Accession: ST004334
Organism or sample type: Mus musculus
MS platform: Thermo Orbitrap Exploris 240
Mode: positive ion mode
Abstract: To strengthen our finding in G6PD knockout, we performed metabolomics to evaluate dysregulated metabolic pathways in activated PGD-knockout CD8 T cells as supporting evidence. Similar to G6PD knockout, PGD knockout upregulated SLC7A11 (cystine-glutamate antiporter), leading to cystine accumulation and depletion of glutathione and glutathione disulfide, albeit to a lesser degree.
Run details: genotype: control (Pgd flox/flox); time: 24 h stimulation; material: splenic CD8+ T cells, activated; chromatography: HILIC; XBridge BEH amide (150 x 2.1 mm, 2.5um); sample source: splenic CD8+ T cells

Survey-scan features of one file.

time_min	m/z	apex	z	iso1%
3.33	202.143	9.5e4	-	-
3.33	187.180	9.5e4	-	-
3.33	196.180	9.0e4	-	-
3.33	154.134	9.0e4	-	-
3.33	127.123	7.5e4	-	-
3.33	140.120	7.5e4	-	-
3.33	143.118	7.2e4	-	-
3.33	211.180	7.0e4	-	-
3.33	186.196	6.9e4	-	-
3.33	165.138	6.6e4	-	-
3.33	253.095	6.4e4	-	-
3.33	153.138	6.4e4	-	-
3.33	302.165	6.3e4	-	-
3.33	335.115	6.1e4	-	-
3.33	224.175	5.7e4	-	-
3.33	254.222	5.4e4	-	-
3.33	124.112	5.0e4	-	-
3.33	407.219	5.0e4	-	-
3.33	208.180	4.9e4	-	-
3.33	145.170	4.7e4	-	-
3.33	169.169	4.5e4	-	-
3.33	266.093	4.5e4	-	-
3.33	373.262	4.5e4	-	-
3.33	408.195	4.1e4	-	-
3.33	199.144	4.1e4	-	-
3.33	409.215	3.7e4	-	-
3.35	300.169	1.6e5	-	-
3.37	172.109	4.2e4	-	-
3.40	520.332	1.0e5	1	25
3.40	200.231	5.1e4	-	-
3.42	476.306	1.7e5	1	20
3.42	200.232	7.9e4	-	-
3.44	432.280	2.3e5	-	-
3.52	173.047	4.9e4	-	-
3.54	171.049	4.4e4	-	-
3.56	139.127	7.8e4	-	-
3.60	200.231	7.8e4	-	-
3.62	377.045	9.2e4	-	-
3.62	372.293	8.3e4	1	25
3.62	180.159	4.4e4	-	-
3.64	186.008	5.1e4	-	-
3.64	380.227	3.9e4	-	-
3.66	344.261	1.7e5	1	21
3.66	200.242	1.1e5	-	-
3.66	195.127	4.6e4	-	-
3.68	157.084	6.9e5	1	4
3.68	176.074	3.8e5	1	5
3.68	135.102	3.0e5	-	-
3.68	152.128	2.7e5	-	-
3.68	191.081	1.7e5	-	-
3.68	331.108	1.5e5	1	15
3.68	298.097	1.1e5	1	20
3.68	219.104	6.9e4	-	-
3.68	194.081	6.9e4	-	-
3.68	168.123	5.6e4	-	-
3.68	315.143	4.9e4	-	-
3.68	408.231	4.0e4	-	-
3.68	173.078	3.9e4	-	-
3.70	256.175	6.6e5	-	-
3.70	196.126	3.9e5	1	7
3.70	240.152	3.6e5	1	7
3.70	133.086	2.6e5	-	-
3.70	354.184	7.3e4	-	-
3.70	536.165	7.2e4	-	-
3.70	217.104	6.0e4	-	-
3.70	435.444	6.0e4	-	-
3.70	177.112	5.9e4	-	-
3.70	212.149	5.5e4	-	-
3.70	261.130	5.0e4	-	-
3.70	195.129	4.0e4	-	-
3.70	162.058	3.9e4	-	-
3.72	308.185	4.4e4	-	-
3.76	200.232	1.1e5	-	-
3.78	140.126	7.0e5	-	-
3.80	196.154	3.2e5	1	6
3.80	267.145	4.7e4	-	-
3.82	139.121	2.4e5	-	-
3.82	139.119	1.0e5	-	-
3.82	157.129	9.1e4	-	-
3.84	328.233	7.6e5	1	11
3.84	372.259	1.9e5	-	-
3.84	143.118	5.3e4	-	-
3.84	158.130	4.0e4	-	-
3.86	186.168	4.5e5	-	-
3.86	201.160	3.6e5	1	6
3.86	212.212	3.0e5	1	10
3.86	183.162	2.6e5	-	-
3.86	143.154	2.6e5	-	-
3.86	125.107	2.5e5	-	-
3.86	223.191	2.1e5	-	-
3.86	289.169	2.1e5	-	-
3.86	291.166	2.1e5	-	-
3.86	251.223	2.0e5	-	-
3.86	260.082	1.5e5	-	-
3.86	184.152	8.5e4	-	-
3.86	196.180	8.3e4	-	-
3.86	165.138	6.4e4	-	-
3.86	262.080	5.8e4	-	-
3.86	127.123	5.2e4	-	-
3.86	268.090	5.0e4	-	-
3.86	242.071	4.7e4	-	-
3.86	266.093	4.6e4	-	-
3.86	210.190	4.2e4	-	-
3.86	313.145	3.9e4	-	-
3.88	127.099	1.2e5	-	-
3.88	522.121	4.5e4	-	-
3.90	233.915	4.1e5	-	-
3.92	158.118	6.1e5	-	-
3.92	235.913	3.6e5	-	-
3.92	459.090	2.3e5	-	-
3.92	144.138	2.1e5	-	-
3.92	577.164	1.4e5	-	-
3.92	344.316	9.5e4	-	-
3.92	157.138	8.8e4	-	-
3.92	154.134	8.7e4	-	-
3.92	324.846	6.8e4	-	-
3.92	670.273	6.0e4	-	-
3.92	216.055	5.8e4	-	-
3.92	140.120	5.5e4	-	-
3.92	211.180	5.4e4	-	-
3.92	253.095	5.3e4	-	-
3.92	322.847	5.3e4	-	-
3.92	309.303	4.6e4	-	-
3.92	614.483	4.3e4	-	-
3.92	372.223	3.9e4	-	-
3.92	157.169	3.9e4	-	-
3.92	409.179	3.8e4	-	-
3.94	123.092	6.7e5	-	-
3.94	393.159	6.1e5	-	-
3.94	532.106	5.6e5	1	27
3.94	367.132	5.4e5	-	-
3.94	154.123	4.8e5	-	-
3.94	192.175	3.9e5	-	-
3.94	291.116	3.1e5	-	-
3.94	357.088	2.9e5	-	-
3.94	358.295	2.8e5	-	-
3.94	288.253	1.9e5	-	-
3.94	246.152	1.4e5	-	-
3.94	408.311	1.1e5	-	-
3.94	406.295	1.1e5	-	-
3.94	482.405	6.8e4	-	-
3.94	381.149	6.7e4	-	-
3.94	228.196	6.3e4	-	-
3.96	517.331	7.4e5	1	30
3.96	382.216	6.7e5	-	-
3.96	354.185	5.9e5	-	-
3.96	204.105	5.9e5	-	-
3.96	272.186	4.4e5	-	-
3.96	289.101	3.7e5	-	-
3.96	171.138	3.4e5	-	-
3.96	400.215	3.2e5	-	-
3.96	255.159	3.0e5	-	-
3.96	307.111	2.4e5	-	-
3.96	198.076	2.2e5	-	-
3.96	500.304	2.2e5	-	-
3.96	360.311	2.1e5	-	-
3.96	229.191	2.1e5	-	-
3.96	338.163	2.1e5	-	-
3.96	700.573	2.1e5	-	-
3.96	484.190	1.9e5	-	-
3.96	274.201	1.7e5	-	-
3.96	210.058	1.7e5	-	-
3.96	224.074	1.4e5	-	-
3.96	212.128	1.3e5	-	-
3.96	148.039	1.2e5	-	-
3.96	332.279	1.1e5	-	-
3.96	297.243	1.1e5	-	-
3.96	218.121	9.7e4	-	-
3.96	189.138	8.9e4	-	-
3.96	290.197	8.6e4	-	-
3.96	295.226	8.0e4	-	-
3.96	526.431	7.3e4	-	-
3.96	172.097	7.2e4	-	-
3.96	173.071	6.6e4	-	-
3.96	304.176	5.5e4	-	-
3.97	243.088	7.6e5	-	-
3.97	192.159	6.7e5	-	-
3.97	884.618	4.8e5	1	50
3.97	140.107	4.5e5	-	-
3.97	882.602	4.0e5	1	49
3.97	776.560	3.9e5	1	54
3.97	272.113	3.7e5	-	-
3.97	854.570	3.4e5	1	42
3.97	914.664	3.3e5	1	56
3.97	171.113	3.1e5	-	-
3.97	227.658	2.9e5	-	-
3.97	774.544	2.8e5	-	-
3.97	910.633	2.6e5	1	53
3.97	778.576	2.5e5	1	56
3.97	790.574	2.3e5	1	36
3.97	198.149	2.0e5	-	-
3.97	300.169	1.9e5	-	-
3.97	299.306	1.9e5	-	-
3.97	912.648	1.8e5	1	63
3.97	880.586	1.7e5	-	-
3.97	172.133	1.7e5	-	-
3.97	214.144	1.6e5	-	-
3.97	669.205	1.5e5	-	-
3.97	762.508	1.5e5	-	-
3.97	170.117	1.3e5	-	-
